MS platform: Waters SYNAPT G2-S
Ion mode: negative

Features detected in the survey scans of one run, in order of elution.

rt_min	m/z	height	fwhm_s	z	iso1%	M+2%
2.20	612.808	2.4e2	20	-	-	-
2.20	214.913	2.4e2	13	-	-	-
2.20	250.965	2.2e2	10	-	-	-
2.20	465.848	2.0e2	21	-	-	-
2.20	662.846	1.9e2	10	-	-	-
2.20	504.862	1.6e2	16	-	-	-
2.23	560.794	2.3e2	11	-	-	-
2.23	526.811	1.7e2	9	-	-	-
2.25	292.987	3.3e2	14	-	-	-
2.25	562.896	2.5e2	17	-	-	-
2.25	489.801	2.4e2	19	-	-	-
2.25	662.826	2.2e2	9	-	-	-
2.25	365.887	1.8e2	15	-	-	-
2.27	536.841	3.7e2	23	-	-	-
2.27	234.871	3.2e2	10	-	-	-
2.27	384.875	2.8e2	42	-	-	-
2.27	854.715	2.8e2	11	-	-	-
2.27	656.778	2.1e2	8	-	-	-
2.27	388.867	1.9e2	6	-	-	-
2.28	376.884	3.7e2	23	-	-	-
2.28	420.906	3.3e2	42	-	-	-
2.28	291.882	2.6e2	18	-	-	-
2.28	686.816	2.2e2	15	-	-	-
2.28	535.842	2.1e2	29	-	-	-
2.28	192.931	2.0e2	12	-	-	-
2.28	695.758	1.9e2	7	-	-	-
2.28	583.884	1.6e2	11	-	-	-
2.30	248.900	3.8e2	11	-	-	-
2.30	527.181	2.6e2	14	-	-	-
2.30	86.977	2.2e2	10	-	-	-
2.30	595.166	1.6e2	11	-	-	-
2.30	176.960	1.5e2	7	-	-	-
2.32	526.865	3.9e2	24	-	-	-
2.32	650.764	3.0e2	28	-	-	-
2.32	232.914	2.5e2	15	-	-	-
2.32	281.248	2.3e2	9	-	-	-
2.33	458.880	5.9e2	3	-	-	-
2.33	232.924	4.8e2	27	-	-	-
2.33	340.872	4.0e2	8	-	-	-
2.33	596.811	3.6e2	47	-	-	-
2.33	399.869	3.0e2	11	-	-	-
2.33	341.865	2.9e2	32	-	-	-
2.33	186.939	2.9e2	25	-	-	-
2.33	692.829	2.4e2	12	-	-	-
2.33	329.871	2.3e2	6	-	-	-
2.33	564.870	2.0e2	11	-	-	-
2.33	488.895	1.8e2	7	-	-	-
2.35	648.824	4.1e2	17	-	-	-
2.35	490.805	3.3e2	33	-	-	-
2.35	246.920	2.8e2	14	-	-	-
2.35	718.753	2.7e2	9	-	-	-
2.35	580.770	2.3e2	10	-	-	-
2.35	297.901	2.0e2	5	-	-	-
2.37	274.883	3.7e2	15	-	-	-
2.37	492.810	3.6e2	14	-	-	-
2.37	320.887	3.3e2	14	-	-	-
2.37	290.884	3.3e2	10	-	-	-
2.37	216.946	3.2e2	15	-	-	-
2.37	559.791	3.0e2	15	-	-	-
2.37	286.844	2.7e2	28	-	-	-
2.37	664.799	2.5e2	30	-	-	-
2.37	417.843	2.5e2	24	-	-	-
2.37	434.908	2.5e2	18	-	-	-
2.37	245.896	2.2e2	10	-	-	-
2.37	447.842	1.9e2	8	-	-	-
2.39	360.974	2.8e2	9	-	-	-
2.39	468.855	2.5e2	40	-	-	-
2.41	460.838	5.3e2	28	-	-	-
2.41	570.887	2.8e2	41	-	-	-
2.41	342.869	2.4e2	21	-	-	-
2.41	261.846	2.3e2	8	-	-	-
2.41	602.867	2.2e2	15	-	-	-
2.41	754.776	1.4e2	9	-	-	-
2.43	322.914	3.9e2	17	-	-	-
2.43	237.871	3.8e2	28	-	-	-
2.43	317.880	3.0e2	10	-	-	-
2.43	458.875	2.9e2	12	-	-	-
2.43	152.916	2.8e2	35	-	-	-
2.43	644.847	2.1e2	14	-	-	-
2.43	487.222	2.0e2	9	-	-	-
2.43	132.868	2.0e2	9	-	-	-
2.43	474.843	1.9e2	9	-	-	-
2.45	604.830	2.3e2	8	-	-	-
2.45	89.024	2.1e2	9	-	-	-
2.47	248.899	3.3e2	15	-	-	-
2.47	195.905	2.7e2	4	-	-	-
2.47	497.816	2.6e2	12	-	-	-
2.47	822.786	2.5e2	12	-	-	-
2.47	118.966	2.5e2	26	-	-	-
2.47	239.869	1.9e2	10	-	-	-
2.48	398.900	4.9e2	9	-	-	-
2.48	358.935	3.9e2	62	-	-	-
2.48	502.901	3.8e2	27	-	-	-
2.48	544.824	2.9e2	24	-	-	-
2.48	134.866	2.6e2	12	-	-	-
2.48	738.807	2.6e2	13	-	-	-
2.48	132.928	2.5e2	7	-	-	-
2.48	242.873	2.3e2	18	-	-	-
2.48	597.779	1.9e2	6	-	-	-
2.48	499.818	1.7e2	9	-	-	-
2.50	195.911	4.1e2	24	-	-	-
2.50	459.194	3.1e2	14	-	-	-
2.50	508.838	3.1e2	7	-	-	-
2.50	227.886	3.1e2	8	-	-	-
2.50	316.889	3.0e2	28	-	-	-
2.50	390.887	2.1e2	10	-	-	-
2.52	156.895	2.9e2	31	-	-	-
2.52	162.969	2.9e2	28	-	-	-
2.52	349.853	2.2e2	6	-	-	-
2.52	664.833	1.9e2	21	-	-	-
2.52	678.794	1.6e2	7	-	-	-
2.53	550.837	3.4e2	32	-	-	-
2.53	322.855	2.9e2	7	-	-	-
2.53	145.931	2.8e2	12	-	-	-
2.53	718.852	2.5e2	34	-	-	-
2.53	612.813	2.5e2	10	-	-	-
2.53	439.819	2.4e2	14	-	-	-
2.53	396.889	2.4e2	6	-	-	-
2.53	520.850	2.1e2	11	-	-	-
2.53	192.930	1.9e2	8	-	-	-
2.53	136.935	1.7e2	17	-	-	-
2.55	498.831	3.4e2	11	-	-	-
2.55	582.839	2.6e2	7	-	-	-
2.55	686.816	2.5e2	9	-	-	-
2.55	816.767	2.3e2	9	-	-	-
2.55	276.950	2.3e2	12	-	-	-
2.57	458.881	4.4e2	6	-	-	-
2.57	521.912	3.1e2	24	-	-	-
2.57	489.800	2.8e2	18	-	-	-
2.57	572.848	2.3e2	27	-	-	-
2.57	243.946	1.8e2	17	-	-	-
2.57	656.825	1.6e2	8	-	-	-
2.60	702.783	3.7e2	16	-	-	-
2.60	792.858	3.4e2	55	-	-	-
2.60	487.225	2.5e2	7	-	-	-
2.61	724.867	4.3e2	24	-	-	-
2.61	158.979	3.0e2	32	-	-	-
2.61	388.839	2.0e2	13	-	-	-
2.61	386.939	1.8e2	17	-	-	-
2.61	598.808	1.5e2	11	-	-	-
2.63	308.893	5.1e2	19	-	-	-
2.63	528.826	3.2e2	12	-	-	-
2.63	385.191	2.5e2	27	-	-	-
2.63	558.789	2.5e2	26	-	-	-
2.63	329.873	2.5e2	14	-	-	-
2.63	344.935	2.0e2	12	-	-	-
2.63	194.940	1.7e2	21	-	-	-
2.65	528.857	5.4e2	17	-	-	-
2.65	274.885	4.2e2	48	-	-	-
2.65	236.870	3.2e2	14	-	-	-
2.65	557.788	2.9e2	53	-	-	-
2.65	262.892	2.9e2	39	-	-	-
2.65	718.760	2.6e2	12	-	-	-
2.65	720.760	2.4e2	11	-	-	-
2.65	664.832	2.0e2	6	-	-	-
2.65	162.956	2.0e2	11	-	-	-
2.65	291.882	1.4e2	5	-	-	-
2.67	322.901	4.7e2	12	-	-	-
2.67	492.805	3.3e2	8	-	-	-
2.67	589.899	3.0e2	33	-	-	-
2.67	480.850	2.9e2	6	-	-	-
2.67	410.859	2.6e2	18	-	-	-
2.67	656.769	2.6e2	10	-	-	-
2.67	482.854	2.3e2	22	-	-	-
2.67	580.774	1.7e2	12	-	-	-
2.67	292.888	1.6e2	11	-	-	-
2.68	760.814	2.0e2	12	-	-	-
2.68	376.876	1.8e2	8	-	-	-
2.70	290.890	4.4e2	9	-	-	-
2.70	618.826	3.5e2	51	-	-	-
2.70	428.894	2.8e2	11	-	-	-
2.70	644.849	2.7e2	11	-	-	-
2.70	176.960	2.6e2	7	-	-	-
2.70	680.793	2.5e2	19	-	-	-
2.70	452.880	2.3e2	13	-	-	-
2.72	332.880	5.1e2	6	-	-	-
2.72	434.916	4.7e2	23	-	-	-
2.72	494.909	4.4e2	30	-	-	-
2.72	279.856	3.9e2	151	-	-	-
2.72	262.853	2.8e2	51	-	-	-
2.72	160.923	2.4e2	13	-	-	-
2.72	181.976	2.3e2	33	-	-	-
2.72	331.880	1.8e2	12	-	-	-
2.72	510.817	1.7e2	8	-	-	-
2.73	529.789	3.7e2	29	-	-	-
2.73	396.890	2.3e2	13	-	-	-
2.73	165.903	2.2e2	18	-	-	-
2.73	399.871	1.4e2	7	-	-	-
2.75	317.950	4.6e2	39	-	-	-
2.75	244.879	2.6e2	20	-	-	-
2.75	476.834	2.6e2	12	-	-	-
2.75	788.737	2.4e2	11	-	-	-
2.75	796.831	2.1e2	15	-	-	-
2.75	239.872	2.0e2	11	-	-	-
2.75	770.771	2.0e2	31	-	-	-
2.75	424.819	1.7e2	9	-	-	-
2.78	453.924	4.2e2	30	-	-	-
2.78	322.860	3.7e2	13	-	-	-
2.78	636.791	2.1e2	8	-	-	-
2.78	376.085	2.1e2	12	-	-	-
